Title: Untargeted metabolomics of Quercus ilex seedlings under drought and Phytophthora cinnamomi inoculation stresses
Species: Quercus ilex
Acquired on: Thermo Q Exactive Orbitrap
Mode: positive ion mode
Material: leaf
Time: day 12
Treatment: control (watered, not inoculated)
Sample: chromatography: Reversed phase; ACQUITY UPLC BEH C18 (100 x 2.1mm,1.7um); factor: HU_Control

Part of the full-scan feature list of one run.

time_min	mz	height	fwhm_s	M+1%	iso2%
0.52	72.0806	3.5e6	3	-	-
0.52	298.1492	2.8e6	3	-	-
0.52	79.0210	2.4e6	7	-	-
0.52	256.1385	2.1e6	5	-	-
0.52	316.1597	1.6e6	8	-	-
0.53	305.0840	5.4e6	7	-	-
0.53	160.0601	4.7e6	3	-	-
0.53	275.0733	6.0e6	3	9	-
0.53	211.0634	2.2e6	5	-	-
0.53	200.0549	2.0e6	3	-	-
0.53	177.0058	1.6e6	3	-	-
0.53	307.0803	1.6e6	4	-	-
0.54	340.1232	5.7e6	5	-	-
0.54	345.0790	4.9e6	6	16	-
0.54	344.1334	1.8e6	3	-	-
0.54	189.0727	3.2e6	5	-	-
0.55	210.0605	1.1e7	4	-	-
0.55	159.0627	8.1e6	7	6	-
0.55	216.0192	1.5e6	4	-	-
0.55	291.9871	2.1e6	4	-	-
0.57	157.0104	9.2e6	3	4	-
0.57	173.0414	1.7e6	5	-	-
0.58	233.9453	1.6e6	4	-	-
0.58	89.0595	1.1e7	8	5	-
0.59	322.1121	2.1e6	4	17	-
0.59	205.9869	1.7e6	4	-	-
0.63	124.0391	1.0e7	7	-	-
0.64	123.0550	4.4e6	9	8	-
0.64	102.1275	3.3e6	4	8	-
0.64	185.0414	1.6e6	6	-	-
0.64	229.1543	4.4e6	5	11	-
0.66	145.0493	5.3e6	25	-	-
0.67	103.0751	2.0e6	12	-	-
0.68	143.0676	4.5e6	11	5	-
0.68	85.0646	4.4e6	12	-	-
0.69	139.0024	5.9e6	7	-	-
0.69	147.0285	5.0e6	7	6	-
0.69	111.0075	2.4e6	6	-	-
0.69	322.0764	1.5e6	7	-	-
0.69	175.0233	4.6e6	7	7	-
